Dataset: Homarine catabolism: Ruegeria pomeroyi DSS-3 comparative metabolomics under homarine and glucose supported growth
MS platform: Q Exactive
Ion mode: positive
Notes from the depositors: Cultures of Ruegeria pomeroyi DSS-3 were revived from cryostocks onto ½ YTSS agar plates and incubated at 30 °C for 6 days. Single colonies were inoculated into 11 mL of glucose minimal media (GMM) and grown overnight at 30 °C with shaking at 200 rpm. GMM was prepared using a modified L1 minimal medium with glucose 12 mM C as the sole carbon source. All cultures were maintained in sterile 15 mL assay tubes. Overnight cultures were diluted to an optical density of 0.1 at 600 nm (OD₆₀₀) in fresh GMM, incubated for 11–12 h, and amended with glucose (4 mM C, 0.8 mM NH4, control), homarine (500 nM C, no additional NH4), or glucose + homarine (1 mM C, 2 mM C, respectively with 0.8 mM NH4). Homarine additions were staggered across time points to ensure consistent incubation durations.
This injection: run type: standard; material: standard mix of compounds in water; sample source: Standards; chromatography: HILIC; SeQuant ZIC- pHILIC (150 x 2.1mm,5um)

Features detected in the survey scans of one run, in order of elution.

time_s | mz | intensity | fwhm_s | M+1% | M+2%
178 | 610.1836 | 1.8e4 | 54 | - | -
179 | 167.0928 | 5.4e4 | 30 | - | -
179 | 104.0373 | 2.6e4 | 54 | - | -
179 | 168.0768 | 2.2e4 | 28 | - | -
180 | 60.0652 | 1.3e5 | 6 | - | -
180 | 342.2023 | 3.3e4 | 51 | - | -
181 | 250.0510 | 1.0e5 | 72 | - | -
181 | 424.1811 | 3.7e4 | 32 | - | -
182 | 199.1805 | 2.0e4 | 59 | - | -
182 | 202.0723 | 1.9e4 | 24 | - | -
182 | 207.0176 | 1.8e4 | 48 | - | -
182 | 365.1919 | 1.6e4 | 17 | - | -
184 | 324.1653 | 7.8e4 | 41 | 20 | -
185 | 400.2441 | 2.8e4 | 93 | - | -
185 | 295.2099 | 1.7e4 | 23 | - | -
185 | 147.0917 | 2.2e5 | 143 | - | -
185 | 352.1966 | 5.6e4 | 42 | - | -
185 | 144.0656 | 4.8e4 | 29 | - | -
185 | 410.2020 | 3.6e4 | 43 | - | -
185 | 169.1223 | 2.3e4 | 25 | - | -
185 | 306.1811 | 2.2e4 | 53 | - | -
185 | 156.1384 | 2.0e4 | 58 | - | -
185 | 151.1230 | 1.9e4 | 21 | - | -
185 | 120.0658 | 1.8e4 | 40 | - | -
185 | 350.3263 | 1.7e4 | 35 | - | -
185 | 84.0814 | 1.7e4 | 24 | - | -
185 | 157.0973 | 1.7e4 | 6 | - | -
185 | 257.1496 | 1.7e4 | 18 | - | -
185 | 262.2375 | 1.7e4 | 7 | - | -
186 | 262.1242 | 1.9e4 | 37 | - | -
187 | 84.0580 | 2.6e4 | 57 | - | -
189 | 261.1210 | 1.5e5 | 74 | - | -
189 | 123.0918 | 1.4e5 | 39 | - | -
189 | 193.1587 | 1.8e4 | 82 | - | -
190 | 225.1962 | 2.2e4 | 50 | - | -
190 | 278.2114 | 2.1e4 | 60 | - | -
191 | 388.2078 | 1.2e5 | 37 | - | -
191 | 256.1655 | 4.5e4 | 64 | - | -
191 | 67.0298 | 1.9e4 | 41 | - | -
191 | 106.0753 | 1.8e4 | 58 | - | -
192 | 371.3268 | 2.4e4 | 22 | - | -
192 | 128.0820 | 2.3e4 | 20 | - | -
192 | 61.0485 | 1.9e4 | 31 | - | -
193 | 96.0561 | 2.3e4 | 12 | - | -
193 | 148.0869 | 1.7e4 | 18 | - | -
193 | 108.0566 | 1.7e4 | 35 | - | -
194 | 537.1656 | 3.1e4 | 53 | - | -
194 | 128.9536 | 2.7e4 | 8 | - | -
194 | 211.1693 | 2.3e4 | 23 | - | -
194 | 140.5134 | 2.3e4 | 6 | - | -
194 | 340.3482 | 1.6e4 | 15 | - | -
195 | 145.0971 | 3.2e4 | 18 | - | -
195 | 171.1380 | 2.9e4 | 47 | - | -
195 | 168.1231 | 2.6e4 | 19 | - | -
195 | 398.3741 | 2.4e4 | 9 | - | -
196 | 99.0922 | 2.3e4 | 5 | - | -
196 | 423.1830 | 2.1e4 | 13 | - | -
197 | 311.2326 | 2.6e4 | 8 | - | -
197 | 389.2111 | 2.6e4 | 29 | - | -
197 | 316.1882 | 6.4e4 | 34 | - | -
197 | 140.1691 | 4.1e4 | 13 | - | -
197 | 89.0715 | 3.1e4 | 63 | - | -
197 | 391.9606 | 2.5e4 | 36 | - | -
197 | 438.3784 | 2.3e4 | 15 | - | -
197 | 215.0879 | 1.9e4 | 10 | - | -
198 | 140.5135 | 3.7e4 | 8 | - | -
198 | 162.1107 | 3.0e4 | 17 | - | -
199 | 493.3268 | 4.4e4 | 12 | - | -
199 | 82.0487 | 3.7e4 | 13 | - | -
199 | 396.9162 | 3.1e4 | 14 | - | -
199 | 139.9949 | 3.0e4 | 6 | - | -
199 | 400.8871 | 2.7e4 | 13 | - | -
200 | 139.6517 | 4.4e4 | 9 | - | -
200 | 345.0946 | 4.1e4 | 26 | - | -
200 | 236.0730 | 3.1e4 | 67 | - | -
201 | 241.1547 | 1.1e5 | 267 | - | -
201 | 137.1155 | 7.6e4 | 58 | - | -
201 | 185.1283 | 2.7e4 | 21 | - | -
201 | 197.1285 | 2.2e4 | 25 | - | -
203 | 198.1278 | 4.4e4 | 23 | - | -
204 | 88.0763 | 2.1e5 | 74 | - | -
204 | 105.0450 | 7.3e4 | 11 | - | -
204 | 226.1590 | 6.8e4 | 60 | - | -
204 | 161.0961 | 6.4e4 | 93 | - | -
204 | 123.8714 | 5.3e4 | 9 | - | -
204 | 284.1969 | 4.9e4 | 70 | - | -
204 | 400.2440 | 4.5e4 | 13 | - | -
204 | 123.9160 | 4.4e4 | 11 | - | -
205 | 313.1434 | 5.5e4 | 18 | - | -
205 | 226.8494 | 4.3e4 | 17 | - | -
205 | 279.1588 | 4.1e4 | 16 | - | -
205 | 179.1624 | 3.8e4 | 43 | - | -
206 | 99.0558 | 2.3e5 | 4 | - | -
206 | 111.0556 | 1.5e5 | 5 | - | -
206 | 69.0455 | 1.3e5 | 9 | - | -
206 | 195.1234 | 1.1e5 | 5 | - | -
206 | 232.1193 | 1.1e5 | 6 | - | -
206 | 129.0660 | 8.1e4 | 4 | - | -
206 | 88.0511 | 6.5e4 | 13 | - | -
206 | 107.0608 | 5.5e4 | 27 | - | -
206 | 66.0346 | 3.8e4 | 29 | - | -
206 | 192.1747 | 3.7e4 | 29 | - | -
208 | 137.0587 | 1.7e5 | 10 | - | -
208 | 98.9847 | 4.0e4 | 56 | - | -
208 | 158.1541 | 3.0e4 | 7 | - | -
209 | 384.3582 | 5.5e4 | 23 | - | -
209 | 493.3266 | 3.3e4 | 4 | - | -
209 | 396.3947 | 3.2e4 | 19 | - | -
211 | 128.0707 | 3.3e4 | 6 | - | -
212 | 175.1230 | 1.1e5 | 128 | - | -
212 | 60.0582 | 7.4e4 | 112 | - | -
212 | 137.1073 | 3.5e4 | 33 | - | -
213 | 256.1654 | 3.6e4 | 9 | - | -
214 | 105.0450 | 5.2e4 | 8 | - | -
214 | 256.2635 | 4.9e4 | 66 | - | -
214 | 313.1756 | 4.1e4 | 11 | - | -
214 | 235.0804 | 3.9e4 | 17 | - | -
215 | 130.1592 | 1.3e5 | 219 | - | -
215 | 151.1311 | 4.8e4 | 23 | - | -
215 | 112.0621 | 4.1e4 | 16 | - | -
215 | 226.8451 | 3.2e4 | 6 | - | -
216 | 109.0512 | 3.8e4 | 13 | - | -
216 | 132.1021 | 3.4e4 | 13 | - | -
217 | 293.1352 | 5.8e4 | 28 | - | -
217 | 172.0968 | 3.3e4 | 8 | - | -
218 | 537.1651 | 3.1e4 | 6 | - | -
219 | 127.0729 | 8.1e4 | 66 | - | -
219 | 67.0424 | 3.5e4 | 19 | - | -
219 | 139.1230 | 2.7e4 | 11 | - | -
220 | 288.2899 | 4.5e4 | 13 | - | -
220 | 139.0502 | 3.8e4 | 15 | - | -
220 | 234.1851 | 3.2e4 | 6 | - | -
220 | 680.4802 | 2.8e4 | 7 | - | -
221 | 228.2319 | 4.1e4 | 8 | - | -
221 | 128.0706 | 2.9e4 | 10 | - | -
221 | 188.0917 | 2.6e4 | 7 | - | -
222 | 160.0618 | 7.4e4 | 32 | - | -
222 | 226.8473 | 4.1e4 | 6 | - | -
222 | 123.0805 | 3.5e4 | 17 | - | -
222 | 133.0635 | 2.8e4 | 9 | - | -
223 | 64.0165 | 1.0e5 | 64 | - | -
223 | 123.0555 | 4.5e4 | 12 | - | -
223 | 104.0373 | 3.4e4 | 11 | - | -
223 | 93.0453 | 3.0e4 | 10 | - | -
223 | 94.0405 | 2.6e4 | 10 | - | -
223 | 62.9825 | 2.7e4 | 7 | - | -
224 | 251.0717 | 5.5e4 | 24 | - | -
224 | 274.0916 | 4.8e4 | 19 | - | -
224 | 208.1697 | 4.6e4 | 58 | - | -
224 | 95.0860 | 3.3e4 | 16 | - | -
224 | 474.8928 | 2.5e4 | 9 | - | -
225 | 103.0870 | 5.6e4 | 5 | - | -
225 | 88.0511 | 4.1e4 | 12 | - | -
225 | 217.1068 | 3.0e4 | 14 | - | -
226 | 463.1969 | 9.1e4 | 28 | - | -
226 | 255.1169 | 7.1e4 | 23 | - | -
227 | 119.0355 | 2.0e5 | 31 | - | -
227 | 133.0762 | 4.2e4 | 17 | - | -
227 | 151.0868 | 3.2e4 | 5 | - | -
228 | 107.0607 | 2.8e4 | 11 | - | -
229 | 277.1991 | 1.6e5 | 171 | - | -
229 | 84.0448 | 3.5e4 | 10 | - | -
230 | 465.1915 | 6.5e4 | 25 | - | -
230 | 313.1756 | 4.6e4 | 8 | - | -
230 | 400.8873 | 4.2e4 | 7 | - | -
230 | 145.9855 | 4.1e4 | 8 | - | -
230 | 235.0802 | 3.7e4 | 8 | - | -
230 | 95.0189 | 2.8e4 | 6 | - | -
230 | 109.0764 | 2.4e4 | 6 | - | -
231 | 177.0883 | 1.1e5 | 19 | - | -
231 | 113.0461 | 4.0e4 | 17 | - | -
231 | 109.0513 | 3.9e4 | 10 | - | -
231 | 234.1849 | 3.6e4 | 7 | - | -
231 | 114.0665 | 3.1e4 | 8 | - | -
231 | 101.0602 | 2.9e4 | 8 | - | -
232 | 126.0663 | 4.0e4 | 16 | - | -
232 | 107.0707 | 3.8e4 | 22 | - | -
232 | 198.1279 | 3.7e4 | 16 | - | -
232 | 129.0659 | 3.6e4 | 13 | - | -
233 | 84.0573 | 3.8e4 | 9 | - | -
234 | 93.0452 | 3.8e4 | 10 | - | -
234 | 339.2639 | 3.3e4 | 9 | - | -
234 | 201.0883 | 2.4e5 | 22 | 16 | -
234 | 61.0404 | 2.1e5 | 139 | - | -
234 | 137.0681 | 4.6e4 | 9 | - | -
234 | 132.1020 | 4.4e4 | 11 | - | -
234 | 316.1883 | 3.7e4 | 10 | - | -
235 | 220.1332 | 7.2e4 | 234 | - | -
235 | 256.2636 | 5.5e4 | 13 | - | -
235 | 217.1067 | 3.8e4 | 8 | - | -
235 | 208.1694 | 2.9e4 | 6 | - | -
236 | 330.0862 | 1.3e5 | 36 | - | -
236 | 244.2631 | 4.9e4 | 18 | - | -
236 | 195.1228 | 4.5e4 | 14 | - | -
236 | 171.0652 | 3.7e4 | 5 | - | -
236 | 179.1625 | 3.3e4 | 11 | - | -
237 | 161.1073 | 1.8e5 | 131 | - | -
237 | 144.1020 | 3.9e4 | 6 | - | -
238 | 313.1433 | 4.3e4 | 22 | - | -
238 | 391.9602 | 4.1e4 | 12 | - | -
239 | 336.3260 | 5.0e4 | 83 | - | -
239 | 123.9199 | 3.6e4 | 28 | - | -
240 | 164.1435 | 1.9e5 | 400 | - | -
240 | 313.0894 | 6.5e4 | 10 | - | -
240 | 75.1007 | 3.8e4 | 4 | - | -
241 | 123.0554 | 5.3e4 | 15 | - | -
242 | 166.2357 | 1.1e5 | 11 | - | -
243 | 180.1383 | 2.1e5 | 12 | - | -
244 | 95.0497 | 8.8e4 | 10 | - | -
244 | 105.0451 | 8.7e4 | 5 | - | -
244 | 123.9217 | 1.2e5 | 7 | - | -
244 | 226.8395 | 9.9e4 | 11 | - | -
245 | 329.2221 | 2.2e5 | 8 | - | -
245 | 492.3240 | 1.4e5 | 10 | - | -
245 | 77.0393 | 1.3e5 | 8 | - | -
245 | 536.1651 | 9.7e4 | 21 | - | -
245 | 107.0496 | 8.1e4 | 11 | - | -
246 | 166.6807 | 2.3e5 | 9 | - | -
246 | 165.5672 | 2.1e5 | 9 | - | -
246 | 102.0468 | 1.6e5 | 7 | - | -
247 | 172.8835 | 1.2e5 | 15 | - | -
248 | 123.8779 | 8.3e4 | 4 | - | -
249 | 91.0296 | 1.1e5 | 376 | - | -
249 | 230.2478 | 9.0e4 | 32 | - | -
249 | 87.0559 | 8.4e4 | 192 | - | -
250 | 118.1229 | 1.5e5 | 31 | - | -
250 | 150.0774 | 6.0e4 | 9 | - | -
251 | 111.0557 | 5.7e4 | 21 | - | -
251 | 144.0657 | 5.1e4 | 11 | - | -
251 | 124.0871 | 5.0e4 | 7 | - | -
251 | 339.2641 | 4.3e4 | 45 | - | -
252 | 191.1108 | 5.6e4 | 41 | - | -
252 | 75.1005 | 4.5e4 | 9 | - | -
252 | 152.1071 | 2.7e4 | 27 | - | -
252 | 109.0764 | 2.7e4 | 18 | - | -
252 | 97.0653 | 2.3e4 | 11 | - | -
253 | 318.1659 | 2.2e5 | 17 | - | -
253 | 234.0970 | 5.4e4 | 11 | - | -
253 | 298.0967 | 4.5e4 | 42 | - | -
253 | 162.1278 | 3.9e4 | 5 | - | -
253 | 110.0603 | 3.3e4 | 6 | - | -
253 | 145.0972 | 3.0e4 | 40 | - | -
253 | 117.0661 | 2.6e4 | 37 | - | -
254 | 206.1025 | 8.5e4 | 33 | - | -
254 | 172.0969 | 3.8e4 | 13 | - | -
254 | 163.0754 | 2.9e4 | 34 | - | -
254 | 133.0635 | 1.9e4 | 13 | - | -
255 | 220.1333 | 6.3e4 | 61 | - | -
255 | 314.0928 | 3.7e4 | 18 | - | -
255 | 84.0563 | 3.2e4 | 27 | - | -
255 | 69.0455 | 3.2e4 | 15 | - | -
255 | 279.1589 | 3.1e4 | 8 | - | -
255 | 150.0267 | 2.6e4 | 35 | - | -
255 | 116.1073 | 2.4e4 | 23 | - | -
255 | 211.1694 | 2.2e4 | 26 | - | -
256 | 384.3583 | 5.1e4 | 39 | - | -
256 | 113.0713 | 4.1e4 | 11 | - | -
256 | 329.0633 | 3.5e4 | 22 | - | -
256 | 195.1227 | 3.2e4 | 35 | - | -
256 | 192.1747 | 3.2e4 | 41 | - | -
256 | 199.1692 | 2.7e4 | 19 | - | -
256 | 101.0602 | 1.9e4 | 9 | - | -
256 | 192.1385 | 1.7e4 | 8 | - | -
257 | 400.8874 | 2.9e4 | 45 | - | -
257 | 371.3632 | 2.0e4 | 12 | - | -
257 | 383.2177 | 2.0e4 | 10 | - | -
258 | 65.0267 | 2.5e4 | 10 | - | -
258 | 340.1481 | 2.2e4 | 5 | - | -
258 | 155.0816 | 1.9e4 | 7 | - | -
258 | 149.0599 | 1.9e4 | 15 | - | -
258 | 99.0922 | 1.9e4 | 21 | - | -
258 | 210.0583 | 1.8e4 | 16 | - | -
259 | 308.1339 | 1.2e5 | 36 | - | -
259 | 87.0446 | 5.1e4 | 29 | - | -
259 | 229.0683 | 4.0e4 | 10 | - | -
259 | 445.1651 | 1.9e4 | 10 | - | -
259 | 139.0179 | 1.9e4 | 9 | - | -
259 | 212.0607 | 1.8e4 | 6 | - | -
259 | 223.0964 | 6.3e4 | 40 | - | -
259 | 188.0319 | 2.7e4 | 12 | - | -
259 | 100.0510 | 2.7e4 | 16 | - | -
259 | 114.0552 | 2.0e4 | 7 | - | -
259 | 237.1960 | 2.0e4 | 9 | - | -
259 | 117.1025 | 1.7e4 | 12 | - | -
260 | 137.1155 | 4.7e4 | 39 | - | -
260 | 165.1468 | 2.4e4 | 22 | - | -
260 | 152.0819 | 1.7e4 | 5 | - | -
261 | 313.0893 | 2.2e5 | 37 | - | -
261 | 316.1884 | 6.5e4 | 48 | - | -
261 | 250.9877 | 5.7e4 | 72 | - | -
261 | 109.1015 | 2.4e4 | 22 | - | -
261 | 87.0640 | 2.4e4 | 15 | - | -
261 | 420.3318 | 2.4e4 | 22 | - | -
261 | 189.1386 | 1.8e4 | 10 | - | -
262 | 137.1074 | 2.9e4 | 30 | - | -
262 | 107.0706 | 2.8e4 | 24 | - | -
262 | 89.0715 | 2.5e4 | 34 | - | -
262 | 195.0880 | 2.2e4 | 12 | - | -
262 | 182.0480 | 2.0e4 | 21 | - | -
262 | 547.9153 | 1.9e4 | 9 | - | -
262 | 188.1282 | 1.8e4 | 8 | - | -
262 | 222.1492 | 1.7e4 | 9 | - | -
263 | 123.0555 | 4.7e4 | 46 | - | -
263 | 189.0759 | 3.1e4 | 26 | - | -
263 | 95.0860 | 2.8e4 | 38 | - | -
263 | 120.0810 | 2.7e4 | 30 | - | -
263 | 275.1752 | 2.5e4 | 8 | - | -
263 | 193.0950 | 2.5e4 | 10 | - | -
264 | 185.1284 | 2.6e4 | 10 | - | -
264 | 383.4000 | 2.3e4 | 10 | - | -
264 | 102.1282 | 1.7e4 | 11 | - | -
265 | 227.0317 | 3.3e4 | 15 | - | -
265 | 232.2200 | 2.6e4 | 8 | - | -
265 | 126.0916 | 2.2e4 | 32 | - | -
265 | 193.1589 | 1.9e4 | 7 | - | -
266 | 106.0867 | 1.1e5 | 23 | - | -
266 | 294.2062 | 7.5e4 | 76 | - | -
266 | 234.1849 | 4.0e4 | 33 | - | -
266 | 151.0867 | 2.4e4 | 14 | - | -
266 | 110.0604 | 2.0e4 | 20 | - | -
266 | 162.0087 | 1.8e4 | 13 | - | -
267 | 190.0499 | 3.6e4 | 42 | - | -
267 | 147.0805 | 2.9e4 | 30 | - | -
267 | 115.0950 | 1.9e4 | 26 | - | -
267 | 89.0351 | 1.7e4 | 9 | - | -
268 | 139.1230 | 2.7e4 | 40 | - | -
268 | 332.1856 | 2.6e4 | 30 | - | -
268 | 128.0708 | 2.1e4 | 21 | - | -
268 | 159.0277 | 1.7e4 | 10 | - | -
269 | 75.0560 | 7.5e4 | 80 | - | -
269 | 106.0503 | 6.4e4 | 46 | - | -
269 | 397.2697 | 3.0e4 | 38 | - | -
269 | 217.1068 | 2.2e4 | 23 | - | -
269 | 106.0753 | 1.9e4 | 9 | - | -
269 | 153.0909 | 1.9e4 | 7 | - | -
271 | 182.1176 | 1.1e5 | 37 | - | -
271 | 154.1227 | 2.3e4 | 11 | - | -
271 | 67.0298 | 1.9e4 | 9 | - | -
272 | 104.0373 | 3.1e4 | 40 | - | -
272 | 302.1476 | 2.8e4 | 23 | - | -
272 | 178.0723 | 2.3e4 | 19 | - | -
272 | 224.1647 | 2.2e4 | 26 | - | -
272 | 136.0758 | 2.1e4 | 16 | - | -
272 | 610.1832 | 1.9e4 | 6 | - | -
272 | 115.0505 | 1.9e4 | 22 | - | -
272 | 86.0323 | 1.9e4 | 10 | - | -
272 | 193.0950 | 1.8e4 | 6 | - | -
272 | 160.0969 | 1.7e4 | 19 | - | -
273 | 394.1707 | 2.9e4 | 20 | - | -
273 | 93.0453 | 2.8e4 | 38 | - | -
273 | 367.0941 | 2.1e4 | 23 | - | -
273 | 207.0177 | 1.9e4 | 6 | - | -
274 | 149.0638 | 3.4e4 | 41 | - | -
274 | 357.1156 | 2.2e4 | 23 | - | -
275 | 313.1433 | 4.2e4 | 41 | - | -
275 | 299.1100 | 3.1e4 | 32 | - | -
275 | 371.3264 | 2.7e4 | 12 | - | -
275 | 157.0973 | 1.8e4 | 10 | - | -
275 | 261.1211 | 1.8e5 | 48 | - | -
275 | 82.0532 | 4.5e4 | 45 | - | -
275 | 552.8706 | 3.6e4 | 30 | - | -
275 | 329.1206 | 3.4e4 | 24 | - | -
275 | 229.1994 | 2.8e4 | 27 | - | -
275 | 114.0553 | 2.1e4 | 7 | - | -
275 | 291.1072 | 2.1e4 | 7 | - | -
275 | 110.0352 | 2.1e4 | 7 | - | -
275 | 113.1077 | 1.7e4 | 11 | - | -
275 | 136.0871 | 1.7e4 | 8 | - | -
277 | 115.0869 | 6.0e4 | 17 | - | -
277 | 234.0967 | 2.5e4 | 7 | - | -
277 | 240.1703 | 2.1e4 | 5 | - | -
277 | 111.0668 | 1.9e4 | 23 | - | -
277 | 237.1959 | 1.8e4 | 5 | - | -
277 | 73.0655 | 1.7e4 | 7 | - | -
277 | 138.0429 | 5.3e4 | 21 | - | -
278 | 243.2072 | 2.8e4 | 18 | - | -
279 | 136.0216 | 2.9e4 | 38 | - | -
279 | 127.0616 | 2.8e4 | 33 | - | -
279 | 316.2847 | 2.8e4 | 36 | - | -
279 | 245.1141 | 2.8e4 | 17 | - | -
279 | 126.0551 | 2.4e4 | 13 | - | -
279 | 199.1806 | 2.2e4 | 28 | - | -
279 | 257.1489 | 1.9e4 | 8 | - | -
280 | 132.1021 | 4.7e4 | 45 | - | -
280 | 335.1575 | 1.9e4 | 11 | - | -
281 | 126.0663 | 3.5e4 | 41 | - | -
281 | 161.0924 | 2.1e4 | 30 | - | -
282 | 65.0268 | 2.6e4 | 18 | - | -
282 | 493.3269 | 2.3e4 | 14 | - | -
282 | 96.0561 | 1.7e4 | 8 | - | -
283 | 224.1647 | 2.4e4 | 6 | - | -
283 | 394.3524 | 2.4e4 | 10 | - | -
283 | 213.0935 | 2.1e4 | 31 | - | -
284 | 69.0455 | 4.7e4 | 9 | - | -
284 | 98.9847 | 3.7e4 | 43 | - | -
285 | 105.0451 | 5.5e4 | 45 | - | -
285 | 420.3318 | 2.9e4 | 11 | - | -
285 | 262.1246 | 2.9e4 | 34 | - | -
285 | 210.0582 | 2.8e4 | 7 | - | -
285 | 367.0942 | 2.3e4 | 7 | - | -
